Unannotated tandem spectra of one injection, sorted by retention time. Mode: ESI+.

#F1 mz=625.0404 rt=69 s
mz,intensity
393.9703,40
455.9846,40
475.9910,44
477.9903,49
540.0068,141
541.0062,33
558.0146,54
622.0280,999
623.0319,222

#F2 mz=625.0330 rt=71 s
mz,intensity
393.9673,34
415.9675,36
455.9854,45
475.9901,55
477.9901,75
540.0128,168
540.9976,22
558.0165,31
622.0295,999
623.0317,304

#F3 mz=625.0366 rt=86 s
mz,intensity
393.9678,32
415.9750,28
455.9876,27
475.9911,29
477.9859,41
540.0055,125
541.0133,24
558.0262,23
622.0281,999
623.0306,267

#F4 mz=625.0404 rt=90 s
mz,intensity
331.9564,30
351.9620,21
393.9751,31
413.9818,24
455.9827,49
475.9895,44
477.9966,56
540.0073,125
541.0042,22
558.0117,69
621.9487,37
622.0291,999
623.0291,207

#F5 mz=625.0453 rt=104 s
mz,intensity
415.9719,28
475.9945,25
477.9884,53
540.0049,166
541.0076,31
558.0068,35
622.0291,999
623.0313,261

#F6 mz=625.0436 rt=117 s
mz,intensity
351.9632,29
393.9703,23
415.9697,23
475.9927,41
477.9838,56
478.9850,25
540.0076,130
541.0057,30
558.0162,47
559.0230,24
622.0292,999
623.0323,251

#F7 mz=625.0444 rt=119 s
mz,intensity
289.9433,34
329.9552,23
331.9528,23
351.9558,22
393.9643,45
413.9767,26
455.9862,31
475.9928,49
477.9928,58
540.0035,173
541.0033,28
558.0164,55
622.0293,999
623.0313,263

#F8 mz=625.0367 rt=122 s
mz,intensity
331.9524,22
393.9704,37
415.9753,31
455.9906,49
475.9952,39
477.9930,69
540.0065,173
541.0042,26
558.0162,32
622.0304,999
623.0330,237

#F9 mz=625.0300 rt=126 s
mz,intensity
125.9910,23
290.9371,20
331.9485,23
373.9667,21
393.9662,50
413.9797,34
415.9701,24
455.9900,23
475.9926,30
477.9878,46
540.0063,124
541.0094,23
541.0339,23
558.0198,59
622.0280,999
623.0353,263

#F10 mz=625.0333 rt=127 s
mz,intensity
415.9610,22
455.9841,35
475.9909,29
477.9892,47
540.0071,107
541.0095,28
558.0153,60
622.0268,999
623.0296,290

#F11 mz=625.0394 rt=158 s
mz,intensity
289.9488,21
331.9530,22
393.9750,21
413.9706,22
415.9771,33
455.9868,30
477.9859,54
540.0032,206
541.0069,32
558.0140,48
559.0154,27
622.0304,999
623.0314,230

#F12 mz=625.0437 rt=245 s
mz,intensity
331.9507,25
349.9666,25
393.9737,20
415.9637,35
455.9890,41
475.9895,41
477.9886,65
540.0054,155
540.9965,23
558.0200,61
621.9205,20
622.0276,999
623.0293,340

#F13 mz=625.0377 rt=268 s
mz,intensity
393.9684,27
455.9780,21
475.9936,22
477.9841,53
540.0051,114
558.0174,37
559.0130,22
622.0302,999
623.0347,283

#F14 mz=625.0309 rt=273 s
mz,intensity
393.9766,23
413.9778,28
455.9864,32
475.9890,46
477.9837,52
540.0060,147
541.0063,35
558.0178,41
622.0303,999
623.0320,240

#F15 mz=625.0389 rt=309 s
mz,intensity
269.9368,31
331.9549,27
393.9710,25
413.9818,34
415.9815,28
455.9844,29
475.9896,23
477.9856,93
540.0057,127
558.0154,41
622.0316,999
623.0346,263

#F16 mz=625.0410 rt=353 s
mz,intensity
393.9679,48
413.9774,41
415.9844,26
455.9882,29
475.9888,22
477.9896,65
540.0103,178
541.0015,20
558.0141,54
621.9545,41
622.0309,999
623.0367,282

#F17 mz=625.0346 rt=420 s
mz,intensity
331.9611,22
413.9740,44
415.9639,21
455.9818,27
456.9868,22
475.9917,34
477.9826,49
540.0068,137
541.0320,21
558.0122,33
622.0294,999
623.0329,209

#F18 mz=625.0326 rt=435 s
mz,intensity
125.9928,27
245.9356,21
267.9439,21
289.9371,20
333.9524,25
351.9557,29
413.9761,24
415.9770,32
455.9840,38
457.0010,24
475.9863,28
477.9849,87
540.0021,145
541.0054,33
558.0136,69
622.0275,999
623.0309,236

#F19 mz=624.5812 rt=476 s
mz,intensity
287.9548,22
331.9571,21
351.9594,24
391.9712,20
393.9708,39
395.9603,34
455.9864,23
475.9989,35
477.9901,55
540.0105,118
558.0254,43
621.9088,21
622.0310,999
623.0280,156

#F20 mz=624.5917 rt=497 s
mz,intensity
267.9385,24
289.9491,35
331.9551,20
393.9700,51
415.9770,32
455.9809,46
457.9734,22
475.9959,44
477.9902,58
478.9834,25
540.0048,118
541.0109,25
558.0196,43
621.9289,60
622.0295,999
623.0315,215

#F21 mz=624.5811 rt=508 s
mz,intensity
331.9588,31
393.9720,47
411.9865,20
415.9610,23
455.9918,40
475.9871,42
477.9882,51
478.9837,24
540.0051,182
541.0162,31
558.0074,33
621.9459,44
622.0292,999
623.0319,226

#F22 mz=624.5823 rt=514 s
mz,intensity
287.9540,21
289.9406,20
290.9310,20
311.9489,21
333.9505,21
415.9795,24
476.0024,20
477.9887,37
540.0089,129
541.0067,32
558.0164,49
621.9315,26
622.0302,999
623.0337,186

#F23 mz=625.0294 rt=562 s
mz,intensity
393.9669,35
413.9724,25
455.9903,30
475.9934,30
477.9893,85
540.0031,128
541.0106,30
558.0172,48
622.0295,999
623.0346,249

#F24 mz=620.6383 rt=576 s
mz,intensity
103.0097,68
125.9929,53
178.9672,53
188.0108,66
246.9236,55
266.9898,85
269.9411,128
289.9384,94
290.9322,74
291.9371,84
292.9246,75
329.9544,59
349.9556,55
351.9635,137
353.9574,94
393.9733,112
394.9662,66
395.9605,92
413.9793,103
415.9717,204
455.9957,139
456.9764,54
456.9976,72
475.9866,212
477.9973,526
540.0032,999
540.9995,63
558.0115,301

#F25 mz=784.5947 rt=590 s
mz,intensity
115.0737,108
116.9140,51
117.0924,262
173.1168,56
175.1348,165
184.0719,999
185.0769,59
190.9048,53
233.1758,92
286.8221,51
409.2789,59
445.2717,65

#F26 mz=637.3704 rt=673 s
mz,intensity
80.9473,82
90.9791,144
135.0013,257
140.0670,65
158.9608,227
176.0690,87
190.9239,80
196.8623,101
198.8607,97
200.9491,135
206.8911,133
216.9220,357
218.9249,79
226.9504,269
254.8230,59
256.8187,90
258.8152,95
311.2925,81
318.8833,65
325.2050,65
345.1292,61
362.9237,71
457.2546,85
458.2626,118
525.3961,66
569.3805,999
570.3369,85
570.3860,331

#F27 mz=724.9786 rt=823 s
mz,intensity
102.0933,60
169.1336,54
209.9774,77
266.8669,49
276.9049,56
276.9348,49
301.9068,60
382.1625,62
434.8061,49
438.7715,51
582.0109,107
583.0240,79
619.9412,73
637.9384,51
681.9934,53
683.9490,360
684.9534,64
685.9513,169
701.8349,66
701.8959,98
701.9625,999
702.9573,181
703.9580,541
711.9606,412
712.9515,82
713.9590,76
714.9629,79
724.9826,91

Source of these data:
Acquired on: maXis
Run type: blank
Method: maXis qTOF, LC-MS/MS
Study: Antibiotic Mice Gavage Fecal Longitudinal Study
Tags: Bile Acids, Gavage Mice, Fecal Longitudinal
